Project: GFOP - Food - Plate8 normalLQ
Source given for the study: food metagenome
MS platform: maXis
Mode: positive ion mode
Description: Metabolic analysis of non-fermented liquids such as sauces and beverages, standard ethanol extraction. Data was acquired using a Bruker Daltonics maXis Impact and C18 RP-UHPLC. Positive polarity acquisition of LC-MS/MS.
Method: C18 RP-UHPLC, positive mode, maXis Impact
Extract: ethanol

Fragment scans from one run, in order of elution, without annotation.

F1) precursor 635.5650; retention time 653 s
<peaks>
#1 71.0886 | 22
#2 85.1041 | 36
#3 97.1044 | 37
#4 99.1208 | 18
#5 103.0807 | 24
#6 111.1195 | 14
#7 113.1369 | 22
#8 117.0938 | 30
#9 127.1524 | 20
#10 133.0893 | 18
#11 141.1682 | 20
#12 155.1843 | 17
#13 175.1389 | 13
#14 225.2655 | 23
#15 327.3358 | 46
#16 632.4664 | 100
#17 632.9694 | 65
#18 633.4653 | 29
</peaks>

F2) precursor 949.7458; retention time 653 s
<peaks>
#1 949.7454 | 100
</peaks>

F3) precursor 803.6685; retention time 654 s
<peaks>
#1 803.6691 | 100
#2 804.0482 | 1
</peaks>

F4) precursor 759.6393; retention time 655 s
<peaks>
#1 759.6399 | 100
</peaks>

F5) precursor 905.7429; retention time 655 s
<peaks>
#1 905.7428 | 100
</peaks>

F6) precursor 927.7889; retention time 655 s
<peaks>
#1 71.0905 | 5
#2 85.1067 | 11
#3 87.0855 | 7
#4 99.1226 | 10
#5 103.0816 | 19
#6 113.1387 | 14
#7 117.0976 | 14
#8 127.1553 | 8
#9 169.2048 | 43
#10 170.2077 | 7
#11 175.1420 | 9
#12 197.2384 | 5
#13 213.2334 | 40
#14 214.2379 | 6
#15 271.2784 | 100
#16 272.2815 | 22
#17 329.3235 | 47
#18 330.3279 | 12
</peaks>

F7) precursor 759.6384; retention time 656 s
<peaks>
#1 759.6387 | 100
</peaks>

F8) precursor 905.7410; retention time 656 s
<peaks>
#1 905.7413 | 100
</peaks>

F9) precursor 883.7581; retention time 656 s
<peaks>
#1 85.1065 | 15
#2 89.0651 | 62
#3 99.1227 | 9
#4 113.1394 | 11
#5 117.0977 | 19
#6 127.1550 | 13
#7 131.1141 | 42
#8 141.1716 | 14
#9 147.1096 | 28
#10 155.1885 | 8
#11 175.1424 | 11
#12 197.2373 | 22
#13 241.2657 | 8
#14 285.2947 | 100
#15 286.2982 | 19
#16 343.3402 | 83
#17 344.3431 | 19
#18 401.3839 | 8
</peaks>

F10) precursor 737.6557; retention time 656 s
<peaks>
#1 71.0914 | 11
#2 85.1066 | 36
#3 89.0656 | 100
#4 99.1227 | 16
#5 111.1234 | 12
#6 113.1384 | 16
#7 117.0976 | 25
#8 127.1539 | 14
#9 131.1138 | 44
#10 141.1712 | 19
#11 147.1105 | 35
#12 155.1874 | 17
#13 169.2050 | 13
#14 225.2703 | 19
#15 313.3268 | 81
#16 314.3290 | 20
#17 371.3732 | 71
#18 372.3738 | 15
</peaks>

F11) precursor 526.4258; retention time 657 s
<peaks>
#1 85.1071 | 41
#2 89.0649 | 100
#3 117.0972 | 24
#4 131.1139 | 17
#5 133.0922 | 20
#6 177.1227 | 39
#7 257.2648 | 30
#8 285.2949 | 44
#9 315.3074 | 23
#10 317.2097 | 24
#11 373.2404 | 27
#12 375.2574 | 25
#13 401.2771 | 16
#14 453.3819 | 60
#15 459.3188 | 21
#16 471.3882 | 21
#17 505.3666 | 27
#18 511.4243 | 22
</peaks>

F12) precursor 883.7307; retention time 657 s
<peaks>
#1 71.0886 | 8
#2 85.1038 | 20
#3 89.0626 | 75
#4 99.1198 | 10
#5 113.1354 | 12
#6 117.0942 | 17
#7 127.1516 | 14
#8 131.1098 | 44
#9 141.1672 | 16
#10 147.1053 | 33
#11 155.1831 | 10
#12 175.1373 | 10
#13 197.2315 | 23
#14 241.2589 | 8
#15 285.2858 | 100
#16 286.2893 | 20
#17 343.3291 | 86
#18 344.3330 | 20
</peaks>

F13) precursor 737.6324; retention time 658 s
<peaks>
#1 71.0882 | 19
#2 85.1042 | 50
#3 89.0627 | 88
#4 99.1196 | 22
#5 113.1354 | 22
#6 117.0944 | 40
#7 127.1508 | 28
#8 131.1100 | 37
#9 141.1676 | 25
#10 147.1054 | 44
#11 155.1837 | 24
#12 175.1378 | 14
#13 197.2315 | 17
#14 255.2749 | 19
#15 313.3182 | 100
#16 314.3215 | 21
#17 371.3613 | 63
#18 372.3641 | 19
</peaks>

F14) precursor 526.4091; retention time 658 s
<peaks>
#1 85.1048 | 35
#2 89.0625 | 100
#3 117.0941 | 24
#4 131.1090 | 25
#5 133.0870 | 18
#6 177.1158 | 51
#7 197.2318 | 17
#8 257.2537 | 38
#9 273.1772 | 26
#10 285.2875 | 28
#11 315.2959 | 24
#12 317.1978 | 18
#13 373.2307 | 24
#14 401.2633 | 21
#15 453.3675 | 57
#16 471.3739 | 20
#17 505.3454 | 29
#18 511.4095 | 22
</peaks>

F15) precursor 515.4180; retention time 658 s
<peaks>
#1 59.0533 | 8
#2 69.0721 | 6
#3 71.0883 | 13
#4 85.1051 | 15
#5 87.0466 | 8
#6 89.0623 | 100
#7 99.0815 | 8
#8 115.0795 | 12
#9 117.0942 | 52
#10 118.0995 | 8
#11 127.1510 | 7
#12 133.0894 | 46
#13 147.1059 | 17
#14 175.1372 | 33
#15 177.1170 | 77
#16 233.1802 | 7
#17 235.1650 | 10
#18 513.4258 | 26
</peaks>

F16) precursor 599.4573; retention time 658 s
<peaks>
#1 89.0629 | 53
#2 117.0930 | 45
#3 133.0894 | 32
#4 177.1165 | 31
#5 257.2548 | 34
#6 285.2870 | 22
#7 289.1686 | 100
#8 290.1732 | 18
#9 329.3153 | 19
#10 345.1988 | 55
#11 385.2651 | 30
#12 399.2801 | 48
#13 403.2396 | 24
#14 413.2988 | 67
#15 427.3110 | 36
#16 501.3878 | 19
#17 541.4233 | 27
#18 559.4333 | 34
</peaks>

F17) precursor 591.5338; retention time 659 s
<peaks>
#1 71.0886 | 25
#2 85.1038 | 69
#3 89.0631 | 21
#4 99.1191 | 20
#5 113.1356 | 18
#6 117.0935 | 45
#7 127.1519 | 17
#8 133.0888 | 31
#9 141.1671 | 19
#10 155.1831 | 17
#11 175.1376 | 12
#12 177.1164 | 13
#13 225.2623 | 25
#14 283.3065 | 15
#15 341.3495 | 19
#16 588.4346 | 100
#17 588.9361 | 80
#18 589.4374 | 39
</peaks>

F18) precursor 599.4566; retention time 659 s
<peaks>
#1 85.1041 | 20
#2 89.0627 | 34
#3 117.0935 | 30
#4 133.0893 | 29
#5 177.1159 | 32
#6 257.2535 | 21
#7 285.2861 | 23
#8 289.1670 | 100
#9 329.3129 | 18
#10 345.1963 | 49
#11 385.2658 | 26
#12 399.2812 | 38
#13 403.2405 | 18
#14 413.2948 | 48
#15 427.3147 | 38
#16 501.3886 | 18
#17 541.4213 | 28
#18 559.4304 | 18
</peaks>

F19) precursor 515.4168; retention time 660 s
<peaks>
#1 71.0884 | 22
#2 85.1026 | 33
#3 87.0475 | 17
#4 89.0620 | 100
#5 99.1183 | 16
#6 107.0733 | 13
#7 117.0934 | 70
#8 133.0897 | 53
#9 147.1038 | 31
#10 175.1363 | 27
#11 177.1165 | 77
#12 233.1800 | 15
#13 513.4254 | 64
</peaks>

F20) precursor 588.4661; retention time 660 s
<peaks>
#1 71.0883 | 43
#2 85.1039 | 100
#3 89.0626 | 33
#4 97.1040 | 13
#5 99.1199 | 33
#6 113.1359 | 29
#7 117.0936 | 64
#8 127.1508 | 24
#9 133.0885 | 47
#10 141.1672 | 17
#11 155.1838 | 22
#12 169.1996 | 22
#13 175.1369 | 14
#14 177.1153 | 27
#15 225.2635 | 21
#16 283.3054 | 14
#17 341.3500 | 19
#18 585.4839 | 17
</peaks>

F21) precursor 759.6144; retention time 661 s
<peaks>
#1 759.6148 | 100
#2 759.9830 | 1
</peaks>

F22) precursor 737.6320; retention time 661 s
<peaks>
#1 71.0884 | 36
#2 85.1040 | 100
#3 99.1194 | 35
#4 101.0991 | 11
#5 113.1352 | 40
#6 115.0788 | 12
#7 117.0936 | 97
#8 127.1512 | 46
#9 141.1670 | 49
#10 155.1831 | 29
#11 175.1373 | 31
#12 197.2310 | 74
#13 198.2344 | 15
#14 233.1805 | 13
#15 255.2740 | 75
#16 256.2778 | 16
#17 313.3179 | 94
#18 314.3201 | 21
</peaks>

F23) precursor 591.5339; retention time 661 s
<peaks>
#1 71.0885 | 10
#2 85.1041 | 28
#3 99.1191 | 7
#4 111.1198 | 4
#5 113.1361 | 7
#6 117.0938 | 15
#7 127.1517 | 6
#8 141.1672 | 5
#9 155.1842 | 6
#10 169.1983 | 5
#11 183.2148 | 3
#12 225.2639 | 8
#13 283.3078 | 4
#14 341.3494 | 5
#15 588.4343 | 100
#16 588.9368 | 83
#17 589.4380 | 36
#18 589.9394 | 9
</peaks>

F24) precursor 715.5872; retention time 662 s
<peaks>
#1 715.5870 | 100
</peaks>

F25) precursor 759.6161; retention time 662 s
<peaks>
#1 759.6163 | 100
#2 759.9844 | 1
</peaks>

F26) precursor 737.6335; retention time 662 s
<peaks>
#1 71.0885 | 37
#2 85.1042 | 91
#3 97.1033 | 9
#4 99.1198 | 35
#5 111.1204 | 12
#6 113.1358 | 37
#7 117.0940 | 94
#8 127.1512 | 47
#9 141.1674 | 50
#10 155.1831 | 29
#11 175.1375 | 30
#12 197.2317 | 80
#13 198.2353 | 15
#14 233.1800 | 13
#15 255.2751 | 81
#16 256.2780 | 17
#17 313.3183 | 100
#18 314.3210 | 23
</peaks>

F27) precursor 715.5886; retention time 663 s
<peaks>
#1 715.5889 | 100
</peaks>

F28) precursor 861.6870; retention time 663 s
<peaks>
#1 861.6868 | 100
</peaks>

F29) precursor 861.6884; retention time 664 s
<peaks>
#1 861.6879 | 100
</peaks>

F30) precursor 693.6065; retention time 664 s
<peaks>
#1 71.0891 | 21
#2 85.1029 | 67
#3 97.1039 | 29
#4 99.1196 | 25
#5 103.0787 | 56
#6 111.1192 | 32
#7 113.1351 | 31
#8 117.0937 | 24
#9 125.1358 | 18
#10 127.1522 | 40
#11 141.1676 | 47
#12 155.1836 | 45
#13 169.2008 | 32
#14 225.2635 | 65
#15 269.2900 | 33
#16 327.3350 | 100
#17 328.3375 | 21
#18 385.3779 | 37
</peaks>

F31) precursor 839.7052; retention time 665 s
<peaks>
#1 85.1040 | 20
#2 87.0833 | 9
#3 99.1199 | 14
#4 103.0782 | 28
#5 111.1195 | 9
#6 113.1353 | 17
#7 117.0940 | 16
#8 125.1359 | 7
#9 127.1511 | 22
#10 141.1673 | 18
#11 155.1833 | 10
#12 175.1375 | 10
#13 197.2317 | 48
#14 241.2593 | 27
#15 299.3025 | 100
#16 300.3062 | 22
#17 357.3460 | 46
#18 358.3492 | 12
</peaks>

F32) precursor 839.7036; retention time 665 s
<peaks>
#1 71.0887 | 8
#2 85.1040 | 24
#3 87.0831 | 11
#4 97.1038 | 8
#5 99.1195 | 12
#6 103.0783 | 29
#7 113.1355 | 18
#8 117.0940 | 17
#9 127.1510 | 21
#10 141.1669 | 19
#11 155.1832 | 11
#12 175.1374 | 9
#13 197.2316 | 43
#14 241.2582 | 27
#15 299.3017 | 100
#16 300.3046 | 22
#17 357.3455 | 41
#18 358.3489 | 9
</peaks>

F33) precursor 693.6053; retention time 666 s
<peaks>
#1 71.0878 | 28
#2 85.1041 | 78
#3 87.0835 | 22
#4 97.1047 | 39
#5 99.1204 | 33
#6 103.0786 | 48
#7 111.1183 | 23
#8 113.1363 | 25
#9 117.0926 | 31
#10 127.1499 | 35
#11 141.1671 | 36
#12 155.1830 | 41
#13 169.1992 | 28
#14 225.2639 | 58
#15 269.2864 | 32
#16 327.3327 | 100
#17 328.3420 | 21
#18 385.3762 | 31
</peaks>

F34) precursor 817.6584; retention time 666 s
<peaks>
#1 817.6585 | 100
</peaks>

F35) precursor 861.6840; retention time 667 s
<peaks>
#1 861.6845 | 100
</peaks>

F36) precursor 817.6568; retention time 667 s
<peaks>
#1 817.6565 | 100
</peaks>

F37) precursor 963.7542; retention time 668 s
<peaks>
#1 963.7549 | 100
</peaks>

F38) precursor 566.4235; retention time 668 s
<peaks>
#1 89.0633 | 1
#2 563.3917 | 1
#3 566.4208 | 100
</peaks>

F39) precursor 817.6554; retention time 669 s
<peaks>
#1 817.6557 | 100
</peaks>

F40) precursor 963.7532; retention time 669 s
<peaks>
#1 963.7535 | 100
</peaks>

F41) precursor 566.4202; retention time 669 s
<peaks>
#1 89.0614 | 1
#2 563.3912 | 1
#3 566.4201 | 100
</peaks>

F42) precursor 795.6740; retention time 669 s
<peaks>
#1 85.1032 | 28
#2 89.0624 | 80
#3 99.1196 | 12
#4 111.1184 | 10
#5 113.1345 | 14
#6 117.0932 | 21
#7 127.1495 | 13
#8 131.1091 | 43
#9 141.1675 | 20
#10 147.1046 | 41
#11 155.1829 | 16
#12 169.1987 | 13
#13 175.1374 | 17
#14 225.2616 | 17
#15 313.3161 | 100
#16 314.3205 | 22
#17 371.3603 | 69
#18 372.3632 | 24
</peaks>

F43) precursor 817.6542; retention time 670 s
<peaks>
#1 817.6540 | 100
</peaks>

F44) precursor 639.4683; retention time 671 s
<peaks>
#1 271.2146 | 1
#2 289.1663 | 1
#3 427.3111 | 1
#4 621.4271 | 1
#5 639.4673 | 100
</peaks>

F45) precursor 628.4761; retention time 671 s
<peaks>
#1 89.0620 | 28
#2 117.0935 | 28
#3 133.0876 | 17
#4 177.1155 | 29
#5 257.2525 | 26
#6 271.2145 | 17
#7 285.2851 | 19
#8 289.1678 | 100
#9 329.3087 | 17
#10 345.1957 | 38
#11 347.2103 | 17
#12 385.2662 | 24
#13 399.2804 | 32
#14 413.2959 | 43
#15 427.3109 | 38
#16 501.3823 | 18
#17 559.4299 | 17
#18 599.4592 | 20
</peaks>

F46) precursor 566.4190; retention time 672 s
<peaks>
#1 563.3882 | 1
#2 566.4189 | 100
</peaks>

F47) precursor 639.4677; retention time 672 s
<peaks>
#1 289.1671 | 1
#2 621.4308 | 1
#3 639.4671 | 100
</peaks>

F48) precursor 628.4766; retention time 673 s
<peaks>
#1 89.0625 | 26
#2 117.0935 | 26
#3 133.0878 | 23
#4 177.1164 | 27
#5 257.2532 | 21
#6 271.2122 | 18
#7 285.2852 | 19
#8 289.1676 | 100
#9 290.1703 | 18
#10 329.3111 | 19
#11 345.1958 | 53
#12 371.2476 | 18
#13 385.2600 | 27
#14 399.2787 | 50
#15 413.2959 | 51
#16 427.3135 | 48
#17 541.4197 | 21
#18 621.4310 | 18
</peaks>

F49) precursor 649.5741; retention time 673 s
<peaks>
#1 71.0882 | 40
#2 85.1034 | 100
#3 99.1191 | 38
#4 113.1349 | 33
#5 117.0935 | 91
#6 127.1504 | 29
#7 141.1666 | 27
#8 155.1833 | 36
#9 169.1985 | 29
#10 175.1364 | 28
#11 225.2617 | 51
#12 283.3037 | 32
#13 341.3473 | 44
#14 617.4510 | 25
#15 646.5006 | 31
#16 646.9760 | 18
#17 647.4655 | 16
#18 647.5010 | 16
</peaks>

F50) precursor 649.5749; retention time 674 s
<peaks>
#1 71.0882 | 32
#2 85.1032 | 100
#3 97.1034 | 18
#4 99.1193 | 33
#5 113.1350 | 29
#6 117.0937 | 67
#7 127.1504 | 33
#8 141.1664 | 26
#9 155.1830 | 38
#10 169.1980 | 27
#11 175.1364 | 18
#12 183.2140 | 14
#13 225.2628 | 39
#14 283.3070 | 26
#15 341.3494 | 39
#16 617.4561 | 26
#17 617.9609 | 16
#18 646.5085 | 28
</peaks>

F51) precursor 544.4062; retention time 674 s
<peaks>
#1 89.0624 | 1
#2 544.4057 | 100
</peaks>

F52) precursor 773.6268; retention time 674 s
<peaks>
#1 773.6278 | 100
</peaks>

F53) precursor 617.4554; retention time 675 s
<peaks>
#1 133.0891 | 1
#2 540.0176 | 1
#3 615.4932 | 4
#4 617.4548 | 100
</peaks>

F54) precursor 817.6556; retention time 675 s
<peaks>
#1 817.6561 | 100
#2 818.0376 | 1
</peaks>

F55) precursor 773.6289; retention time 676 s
<peaks>
#1 773.6285 | 100
</peaks>

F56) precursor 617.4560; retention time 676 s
<peaks>
#1 540.0123 | 1
#2 558.0293 | 1
#3 615.4930 | 4
#4 617.4552 | 100
</peaks>

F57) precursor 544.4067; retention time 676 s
<peaks>
#1 543.4359 | 7
#2 544.4064 | 100
#3 544.8014 | 1
</peaks>

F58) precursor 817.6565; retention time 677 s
<peaks>
#1 817.6567 | 100
#2 818.0390 | 1
</peaks>

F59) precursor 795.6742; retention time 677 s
<peaks>
#1 71.0883 | 26
#2 85.1038 | 68
#3 97.1044 | 9
#4 99.1194 | 35
#5 113.1349 | 31
#6 117.0938 | 92
#7 127.1507 | 40
#8 141.1673 | 40
#9 155.1830 | 21
#10 175.1362 | 22
#11 197.2309 | 78
#12 198.2343 | 13
#13 233.1791 | 14
#14 255.2737 | 77
#15 256.2771 | 15
#16 313.3176 | 100
#17 314.3201 | 22
#18 371.3617 | 11
</peaks>

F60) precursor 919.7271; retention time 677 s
<peaks>
#1 919.7266 | 100
</peaks>

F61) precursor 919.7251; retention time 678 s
<peaks>
#1 919.7258 | 100
</peaks>

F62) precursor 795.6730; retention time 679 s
<peaks>
#1 71.0881 | 24
#2 85.1038 | 75
#3 97.1048 | 8
#4 99.1192 | 29
#5 113.1352 | 35
#6 117.0937 | 89
#7 127.1510 | 42
#8 141.1671 | 41
#9 155.1829 | 26
#10 175.1366 | 22
#11 197.2307 | 84
#12 198.2343 | 16
#13 233.1797 | 16
#14 255.2732 | 81
#15 256.2769 | 13
#16 313.3158 | 100
#17 314.3214 | 25
#18 371.3593 | 10
</peaks>

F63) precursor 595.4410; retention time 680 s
<peaks>
#1 177.1167 | 1
#2 563.3914 | 1
#3 595.4406 | 100
</peaks>

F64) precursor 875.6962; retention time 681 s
<peaks>
#1 817.6513 | 1
#2 875.6968 | 100
</peaks>

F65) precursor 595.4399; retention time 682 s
<peaks>
#1 563.3873 | 1
#2 595.4400 | 100
</peaks>

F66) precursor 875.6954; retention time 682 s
<peaks>
#1 875.6964 | 100
</peaks>

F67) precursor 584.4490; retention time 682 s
<peaks>
#1 85.1024 | 48
#2 89.0624 | 89
#3 117.0929 | 40
#4 131.1095 | 48
#5 177.1147 | 60
#6 197.2303 | 29
#7 255.1615 | 31
#8 257.2537 | 36
#9 285.2824 | 100
#10 317.1980 | 29
#11 373.2281 | 27
#12 375.2428 | 28
#13 431.2706 | 30
#14 453.3615 | 80
#15 454.3677 | 28
#16 471.3765 | 35
#17 511.4064 | 27
#18 529.4178 | 39
</peaks>

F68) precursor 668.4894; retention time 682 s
<peaks>
#1 289.1671 | 1
#2 668.4883 | 100
</peaks>

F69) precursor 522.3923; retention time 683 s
<peaks>
#1 505.3497 | 1
#2 522.3917 | 100
</peaks>

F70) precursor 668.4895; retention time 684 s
<peaks>
#1 271.2127 | 1
#2 668.4891 | 100
</peaks>

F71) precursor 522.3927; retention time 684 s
<peaks>
#1 521.3350 | 1
#2 522.2969 | 1
#3 522.3918 | 100
</peaks>

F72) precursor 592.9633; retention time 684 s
<peaks>
#1 85.1038 | 34
#2 89.0615 | 93
#3 117.0935 | 39
#4 131.1106 | 41
#5 177.1151 | 71
#6 197.2299 | 38
#7 257.2526 | 49
#8 285.2847 | 100
#9 315.2942 | 51
#10 317.1981 | 27
#11 389.2616 | 34
#12 401.2622 | 25
#13 447.3018 | 35
#14 453.3637 | 38
#15 455.3428 | 26
#16 505.3446 | 66
#17 563.3881 | 93
#18 564.3902 | 31
</peaks>

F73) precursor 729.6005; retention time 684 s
<peaks>
#1 729.6002 | 100
</peaks>

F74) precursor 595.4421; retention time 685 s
<peaks>
#1 595.4424 | 100
</peaks>
